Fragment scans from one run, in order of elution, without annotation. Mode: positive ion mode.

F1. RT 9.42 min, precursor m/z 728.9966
{"MZ": [117.0916,157.1046,184.0733,186.1217,215.1385,233.1754,308.2919,331.2407,591.5293,610.4623,685.4368,686.4427,687.4479,728.9995], "ab": [23,16,34,26,20,19,13,13,24,13,100,48,22,29]}

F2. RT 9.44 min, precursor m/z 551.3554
{"MZ": [139.0774,155.0701,177.1108,183.0632,185.0793,238.0710,243.1866,379.2071,380.2065,439.2226,449.1950,491.3423,549.3383,551.3557], "ab": [31,23,20,21,95,24,20,56,22,35,21,41,40,100]}

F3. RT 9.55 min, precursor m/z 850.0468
{"MZ": [184.0718,198.0445,204.1559,284.0018,319.1428,337.1063,373.2152,506.9673,537.3065,767.6443,807.9997,845.6808,846.5395,846.6465], "ab": [46,12,16,11,12,12,11,11,11,14,100,11,14,14]}

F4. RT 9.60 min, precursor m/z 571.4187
{"MZ": [95.0523,131.0689,140.1091,149.0572,185.0848,200.1285,209.0932,211.2029,220.1797,299.2665,403.2037,543.2661,569.3699,571.4175], "ab": [17,16,15,27,14,17,16,14,17,15,17,15,15,100]}

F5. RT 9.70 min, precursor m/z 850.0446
{"MZ": [115.0734,135.0403,184.0726,248.1717,284.0118,364.1844,536.5096,589.5206,693.9634,807.9998,808.9921,848.4028,848.5299,850.0479], "ab": [13,13,17,14,14,13,13,14,12,100,15,13,13,15]}

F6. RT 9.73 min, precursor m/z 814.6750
{"MZ": [109.0968,184.0728,185.0796,252.2661,264.2666,265.2685,370.3716,604.5992,616.6023,617.6035,618.6080,634.6115,635.6016,796.6678], "ab": [6,100,10,8,19,7,7,8,20,10,7,11,8,7]}

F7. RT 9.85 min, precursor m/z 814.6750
{"MZ": [184.0732,185.0773,252.2650,264.2698,265.2699,352.3491,507.8312,616.6028,617.6005,618.6172,634.6036,635.6223,796.6608,797.6693], "ab": [100,8,7,25,18,7,6,26,9,7,13,7,9,6]}

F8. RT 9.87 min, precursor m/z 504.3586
{"MZ": [124.0888,148.1266,193.0658,223.0323,265.0605,291.1127,321.1231,347.1779,348.1821,377.1888,403.2361,433.2482,460.3062,489.3196], "ab": [15,14,15,15,30,38,34,76,29,100,26,20,19,24]}

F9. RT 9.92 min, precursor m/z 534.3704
{"MZ": [265.0609,281.2974,282.2772,299.3094,321.1254,322.1235,353.0457,377.1872,378.1924,379.1933,433.2484,434.2535,435.2579,489.3080], "ab": [30,11,23,10,53,25,8,100,34,12,39,17,18,27]}

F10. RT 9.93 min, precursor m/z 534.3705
{"MZ": [142.9326,147.1195,265.0610,281.2915,282.2769,289.1707,299.3052,321.1244,322.1265,377.1851,378.1886,397.2422,433.2509,489.3229], "ab": [10,9,11,13,21,9,15,20,12,100,57,9,13,19]}

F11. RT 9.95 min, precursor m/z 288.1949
{"MZ": [130.0663,133.9958,146.0589,146.0869,147.0646,175.0616,186.0558,188.0675,200.0775,208.0943,216.1396,235.8980,286.1820,288.1930], "ab": [19,17,43,15,55,85,100,31,16,15,15,18,16,100]}

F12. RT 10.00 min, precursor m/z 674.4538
{"MZ": [100.0739,118.0912,138.1231,142.1226,149.1300,152.1407,156.1356,157.1455,170.1514,200.1635,233.1734,237.0741,263.0502,674.4548], "ab": [33,19,22,85,14,15,78,25,31,100,15,20,16,53]}

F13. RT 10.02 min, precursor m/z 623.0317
{"MZ": [264.2677,265.2723,289.9402,351.9576,393.9725,415.9728,455.9881,456.9852,457.9866,475.9965,477.9895,540.0061,558.0180,623.0313], "ab": [35,17,14,17,26,21,19,16,21,17,36,100,45,92]}

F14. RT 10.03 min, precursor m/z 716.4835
{"MZ": [87.0418,117.0912,166.9768,184.0704,184.0922,203.1300,229.1447,233.1715,235.1781,261.1687,436.2872,577.5179,578.5208,714.5165], "ab": [59,29,19,53,19,100,33,26,26,27,21,49,45,20]}

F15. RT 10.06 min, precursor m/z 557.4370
{"MZ": [149.1325,151.1493,170.1513,193.0852,228.9853,282.2720,291.1550,315.1072,332.1349,402.2369,457.2835,494.2251,522.4355,557.4409], "ab": [7,8,10,7,7,9,9,7,8,7,11,8,8,100]}

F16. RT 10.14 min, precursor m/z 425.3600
{"MZ": [89.0583,97.0648,105.0794,137.0621,149.0232,156.9620,157.0990,184.9846,189.1692,215.9263,313.2045,409.3335,423.3342,425.3567], "ab": [5,7,4,5,4,5,5,6,5,4,4,4,5,100]}

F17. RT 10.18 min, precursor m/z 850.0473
{"MZ": [109.1093,175.1373,184.0713,244.1421,306.3054,367.1226,508.3869,511.1651,573.2579,739.7203,798.2291,807.9998,809.0023,847.3347], "ab": [24,16,40,15,17,15,17,20,16,15,16,100,34,15]}

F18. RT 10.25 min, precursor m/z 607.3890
{"MZ": [93.0684,107.9619,163.0723,179.0710,185.1550,264.2670,322.1637,439.1982,495.2656,496.2714,546.3801,551.3256,553.3376,605.4026], "ab": [18,15,16,18,20,22,19,19,100,25,20,38,23,23]}

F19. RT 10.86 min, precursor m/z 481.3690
{"MZ": [89.0565,217.0936,226.1815,255.2304,257.2886,262.8602,263.1959,263.2351,304.2183,312.1784,313.1797,314.1765,442.9519,481.3680], "ab": [9,10,11,10,13,10,43,12,15,14,25,8,10,100]}

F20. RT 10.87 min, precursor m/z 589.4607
{"MZ": [105.0041,117.0890,124.1066,257.1674,264.2705,279.1552,310.3127,310.3582,347.1137,348.3815,389.2516,525.2753,571.2231,587.5476], "ab": [13,11,10,14,12,10,11,12,11,9,11,11,12,100]}

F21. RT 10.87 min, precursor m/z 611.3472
{"MZ": [87.0401,107.9641,263.1959,281.3083,282.2860,296.2892,310.3091,313.1811,314.1875,553.3907,554.3959,555.3915,567.4002,609.3402], "ab": [12,10,10,9,9,9,11,100,20,68,29,10,11,20]}

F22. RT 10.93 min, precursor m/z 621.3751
{"MZ": [104.9980,313.1803,314.1842,315.1732,393.9720,415.9724,455.9864,475.9995,477.9884,540.0064,553.3881,554.3890,555.3893,619.3649], "ab": [19,100,21,20,26,26,20,28,21,89,79,18,17,60]}

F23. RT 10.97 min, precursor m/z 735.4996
{"MZ": [184.0724,209.0389,209.1050,211.0990,239.0904,255.0836,313.1789,369.2283,407.3053,553.3820,732.5210,733.4816,733.9838,735.4914], "ab": [71,19,22,20,22,43,43,19,20,25,19,31,25,100]}

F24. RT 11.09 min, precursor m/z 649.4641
{"MZ": [109.1032,121.0628,133.0359,213.0724,245.1344,262.2527,264.2693,265.2710,479.2537,503.2910,590.5740,646.6242,647.4390,649.4683], "ab": [10,11,11,33,11,19,42,10,11,11,11,11,64,100]}

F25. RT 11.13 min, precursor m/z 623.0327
{"MZ": [264.2686,291.9405,311.9499,338.3420,351.9547,393.9711,455.9960,475.9975,477.9890,540.0058,558.0168,619.3614,620.3723,623.0303], "ab": [20,11,13,11,20,17,10,11,13,75,27,14,11,100]}

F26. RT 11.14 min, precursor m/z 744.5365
{"MZ": [87.0419,191.0878,223.0888,251.0882,269.1007,557.3636,603.5372,605.5523,615.4771,684.5302,701.4327,742.5151,742.5527,744.5355], "ab": [17,14,14,14,20,15,21,38,17,21,23,21,16,100]}

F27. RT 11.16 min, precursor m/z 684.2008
{"MZ": [149.0452,167.0543,225.0420,227.0502,239.0938,281.0534,341.0141,342.0186,355.0705,359.0275,360.0257,418.9948,429.0876,430.0833], "ab": [21,27,32,16,58,20,23,13,53,100,35,14,51,29]}

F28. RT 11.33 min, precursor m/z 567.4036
{"MZ": [119.9433,281.2932,282.2785,284.2936,310.3091,310.3565,311.3168,313.1769,327.2047,327.3370,328.3782,433.2826,499.4096,564.3364], "ab": [15,25,92,25,100,17,22,17,19,23,17,15,16,15]}

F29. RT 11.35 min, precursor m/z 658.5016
{"MZ": [109.1012,203.0981,225.0771,398.3331,433.2330,444.2921,528.5240,544.3607,546.3767,547.4045,550.3472,600.5431,656.4821,658.5018], "ab": [14,14,61,18,13,14,14,31,16,13,13,14,78,100]}

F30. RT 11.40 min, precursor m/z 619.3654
{"MZ": [262.2534,331.9518,333.9543,351.9642,352.9492,393.9725,413.9769,455.9878,475.9986,477.9872,540.0057,541.0022,616.5980,619.3669], "ab": [37,46,27,34,33,60,29,50,67,70,82,58,33,100]}

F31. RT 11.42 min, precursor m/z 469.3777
{"MZ": [115.9623,150.0152,195.1377,239.0198,252.0482,266.1936,274.0344,287.1734,287.2339,353.2666,394.1938,410.9847,466.5404,467.4382], "ab": [70,54,73,71,67,80,72,100,52,59,62,70,62,78]}

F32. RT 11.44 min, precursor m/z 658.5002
{"MZ": [133.1024,179.0687,195.0988,227.0824,265.1213,327.1439,329.2001,434.2564,455.1724,495.2675,546.3808,547.4178,656.4834,658.5037], "ab": [10,9,9,9,10,11,10,11,9,9,23,8,18,100]}

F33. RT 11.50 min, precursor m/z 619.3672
{"MZ": [98.9939,269.9412,274.9336,331.9590,370.4100,393.9726,395.9760,478.0751,540.0086,541.0081,558.0162,570.3545,573.3594,619.3620], "ab": [24,23,22,24,22,25,34,31,100,23,48,27,43,99]}

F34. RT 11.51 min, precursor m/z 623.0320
{"MZ": [264.2803,373.9715,393.9676,394.9678,413.9692,475.9885,477.9911,495.2650,496.2751,540.0062,541.0156,551.3280,558.0102,623.0311], "ab": [18,17,24,18,21,27,26,39,23,100,16,24,16,79]}

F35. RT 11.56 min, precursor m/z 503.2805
{"MZ": [184.0667,184.8820,300.1269,320.8711,333.1755,340.2042,360.9596,399.2399,456.7591,457.2758,458.2773,484.3670,501.3753,503.2805], "ab": [12,22,13,19,12,12,12,29,15,12,27,15,18,100]}

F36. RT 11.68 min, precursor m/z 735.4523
{"MZ": [87.0458,104.1119,184.0725,185.0759,193.2043,281.1353,288.1999,338.1582,345.1540,577.5219,591.5409,661.4245,732.4269,735.4479], "ab": [14,17,44,12,14,11,20,10,11,13,11,11,12,100]}

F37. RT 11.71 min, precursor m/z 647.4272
{"MZ": [144.0783,149.1351,209.0765,215.1562,264.2694,549.5501,586.4510,607.3630,608.4213,609.4221,610.4387,610.5662,610.6154,647.4308], "ab": [10,10,11,10,18,11,9,14,100,40,13,10,9,20]}

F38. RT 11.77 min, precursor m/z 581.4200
{"MZ": [157.0893,263.2343,282.2694,311.2905,313.1798,313.2225,314.1883,315.1781,341.2103,342.2134,343.2160,362.1890,474.3107,581.4221], "ab": [14,14,16,13,100,14,30,13,39,34,18,13,19,22]}

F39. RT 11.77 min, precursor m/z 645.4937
{"MZ": [217.0995,242.2886,252.9706,265.1697,418.2462,580.1328,581.4166,587.5247,601.4298,608.1761,608.4177,609.4150,643.3812,643.4399], "ab": [7,7,7,8,7,8,7,8,8,8,100,18,8,8]}

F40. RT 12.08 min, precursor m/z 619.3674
{"MZ": [213.1113,228.9736,384.9386,393.9739,415.9810,438.8159,455.9915,456.0677,476.0024,477.9915,540.0029,558.0141,617.3189,619.3681], "ab": [22,23,21,26,28,22,21,21,39,42,94,32,23,100]}

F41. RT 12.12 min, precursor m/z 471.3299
{"MZ": [107.9642,170.1515,231.1686,232.9795,238.0711,283.1686,309.0989,316.0399,339.2153,370.9993,383.1933,469.2624,469.3741,471.3316], "ab": [11,9,7,8,10,9,8,8,8,11,8,9,8,100]}

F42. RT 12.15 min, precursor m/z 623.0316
{"MZ": [120.9863,186.0164,206.9691,291.1689,340.3438,372.2102,393.9683,475.9917,477.9925,540.0049,558.0192,620.3640,621.3737,623.0283], "ab": [22,22,19,20,22,19,32,44,32,100,33,21,39,94]}

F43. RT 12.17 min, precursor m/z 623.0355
{"MZ": [206.9706,248.9743,296.8166,308.9941,393.9750,413.9743,415.9791,477.9885,478.0490,540.0057,541.0159,620.3640,621.3754,623.0308], "ab": [24,27,24,24,33,45,33,66,24,81,33,32,28,100]}

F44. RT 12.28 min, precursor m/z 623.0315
{"MZ": [204.9776,268.9996,297.2513,321.2521,373.9568,393.9661,413.9768,455.9836,475.9945,477.9903,540.0052,558.0153,620.3684,623.0344], "ab": [26,28,25,27,25,34,28,45,49,46,93,44,33,100]}

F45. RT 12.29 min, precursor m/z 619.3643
{"MZ": [168.0033,245.9408,253.9704,393.9692,413.9839,415.9734,455.9991,477.9872,499.0138,540.0043,540.9991,558.0052,615.7090,619.3679], "ab": [30,25,26,49,34,47,30,42,36,100,29,25,26,96]}

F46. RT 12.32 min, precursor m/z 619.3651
{"MZ": [125.9883,282.2910,289.9419,316.2339,351.9574,456.9844,475.2837,477.9976,539.7098,540.0103,541.0135,558.0168,616.5428,619.3621], "ab": [31,32,31,34,35,35,36,31,31,80,41,50,31,100]}

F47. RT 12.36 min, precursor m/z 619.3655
{"MZ": [103.0718,274.9268,367.9424,393.9707,413.9781,427.0898,477.9920,540.0045,558.0267,596.3849,616.5927,617.3954,617.6099,619.3724], "ab": [18,15,17,19,18,18,15,100,17,19,20,17,17,39]}

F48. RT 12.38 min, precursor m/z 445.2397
{"MZ": [116.9922,140.0457,140.9552,142.9352,227.0824,230.1059,242.9450,308.9033,386.2735,399.2260,400.2317,428.4138,443.3589,445.2386], "ab": [12,12,12,12,12,14,12,13,13,25,23,11,12,100]}

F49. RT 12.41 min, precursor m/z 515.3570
{"MZ": [90.9766,163.0700,175.0298,175.0561,269.2414,283.2657,284.2708,382.8044,388.1708,397.8057,469.3171,470.3354,513.4987,515.3516], "ab": [17,15,17,15,14,16,13,13,13,13,18,14,14,100]}

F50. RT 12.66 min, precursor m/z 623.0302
{"MZ": [87.0420,126.0006,212.9108,250.9289,455.9883,475.9944,477.9890,479.0096,540.0063,541.0157,558.0190,558.5190,619.3716,623.0335], "ab": [27,31,25,30,94,42,71,50,100,34,26,31,36,87]}

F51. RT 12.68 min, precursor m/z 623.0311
{"MZ": [289.9409,393.9716,395.9680,415.9781,455.9859,475.9877,477.9922,478.9850,540.0081,541.9942,558.0172,619.3707,620.3728,623.0304], "ab": [34,51,28,37,25,33,56,27,56,26,34,25,40,100]}

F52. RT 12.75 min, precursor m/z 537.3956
{"MZ": [172.1174,254.2508,264.2702,279.0923,282.2787,299.3045,311.2975,336.8104,369.1996,369.2497,371.2060,440.4329,490.6745,537.3939], "ab": [3,3,5,3,16,4,7,3,5,3,3,3,3,100]}

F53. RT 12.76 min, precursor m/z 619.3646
{"MZ": [235.9655,290.9314,319.8430,391.9710,455.9874,475.9858,528.5467,537.3924,538.3938,538.4457,540.0045,558.0111,573.3664,619.3687], "ab": [15,15,15,15,26,21,17,32,18,20,48,42,31,100]}

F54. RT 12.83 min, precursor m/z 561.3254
{"MZ": [111.1120,281.2751,310.3126,356.9603,443.1448,473.2671,513.3480,515.3186,545.7540,557.5522,559.3138,559.3796,559.5111,561.3214], "ab": [11,10,13,13,12,11,11,33,12,15,16,56,41,100]}

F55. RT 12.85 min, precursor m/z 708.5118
{"MZ": [127.1458,465.3779,495.2654,496.2683,496.4070,551.3278,552.3315,607.3902,608.3937,609.3892,649.3890,663.4551,664.4578,705.4377], "ab": [15,17,56,21,19,56,18,76,27,17,16,100,23,17]}

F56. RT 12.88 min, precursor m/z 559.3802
{"MZ": [87.0419,173.0812,177.1136,256.0977,258.1025,298.3048,327.3308,458.2778,515.3104,518.4229,537.3625,557.4328,557.5525,559.3743], "ab": [14,12,16,15,18,11,11,14,13,15,22,20,13,100]}

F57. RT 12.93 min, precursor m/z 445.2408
{"MZ": [113.1347,136.9878,153.0518,185.0307,189.1882,191.1455,246.0905,291.0736,342.2090,390.1153,399.2356,400.2427,403.2434,445.2373], "ab": [11,13,22,15,15,17,11,14,10,17,49,13,12,100]}

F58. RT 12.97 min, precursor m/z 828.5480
{"MZ": [108.0860,124.0839,148.0856,163.1013,164.1193,164.9996,165.1129,166.0956,167.1015,331.8632,630.6186,663.5364,685.4301,702.4064], "ab": [14,16,9,11,21,9,32,100,29,11,12,9,15,10]}

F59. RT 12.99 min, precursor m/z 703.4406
{"MZ": [79.0603,158.1247,177.1397,229.1386,350.1681,423.7600,492.9442,551.3284,563.5283,607.3892,663.4540,685.4267,700.8055,701.4096], "ab": [14,16,20,18,12,15,12,31,15,30,47,17,14,100]}

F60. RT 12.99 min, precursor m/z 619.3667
{"MZ": [183.0591,250.9256,351.9596,364.1425,457.9792,477.9980,540.0078,558.0125,563.3537,615.5854,616.5761,617.3962,617.4512,619.3679], "ab": [19,17,19,17,15,28,44,32,18,17,24,26,17,100]}

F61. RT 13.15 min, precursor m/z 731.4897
{"MZ": [108.0921,184.0740,199.0948,314.9835,420.7208,496.8754,501.5834,591.5236,592.5244,685.4380,686.4384,687.4432,688.4470,728.4785], "ab": [8,35,6,6,6,6,6,16,7,8,90,100,38,8]}

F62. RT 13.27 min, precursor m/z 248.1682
{"MZ": [107.0571,124.0855,125.0984,126.0496,148.0889,150.1075,165.1131,191.1152,206.1374,208.8663,218.1167], "ab": [8,100,15,9,22,13,13,8,13,11,5]}

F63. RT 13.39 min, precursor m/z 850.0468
{"MZ": [121.0735,141.0163,184.0764,185.0807,192.9386,284.8832,297.0797,448.7436,668.6559,756.8920,807.9988,808.1044,809.0101,850.0485], "ab": [12,10,11,14,11,11,10,10,11,11,100,15,40,15]}

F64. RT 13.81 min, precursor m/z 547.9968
{"MZ": [113.9610,115.9577,116.9592,119.9583,133.9682,149.0097,151.9817,259.1183,317.7623,322.8391,420.2313,439.8438,492.8200,526.9914], "ab": [23,100,15,14,32,21,15,16,14,15,17,17,15,22]}

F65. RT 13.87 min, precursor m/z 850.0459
{"MZ": [372.0481,558.0435,612.8799,621.1952,641.7148,642.9340,665.8262,711.5544,780.4515,788.3070,805.8617,807.9915,808.9946,850.0334], "ab": [13,14,14,15,12,13,13,11,16,17,13,100,34,18]}

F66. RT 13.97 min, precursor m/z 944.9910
{"MZ": [155.1119,167.0203,386.9800,498.4849,540.0001,542.7985,624.0227,774.8807,782.7303,811.1243,817.3751,845.2115,921.9940,945.0014], "ab": [71,72,67,83,56,65,67,62,58,64,63,79,99,100]}

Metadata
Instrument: maXis
Run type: blank
Data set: CF Strains ASM Media
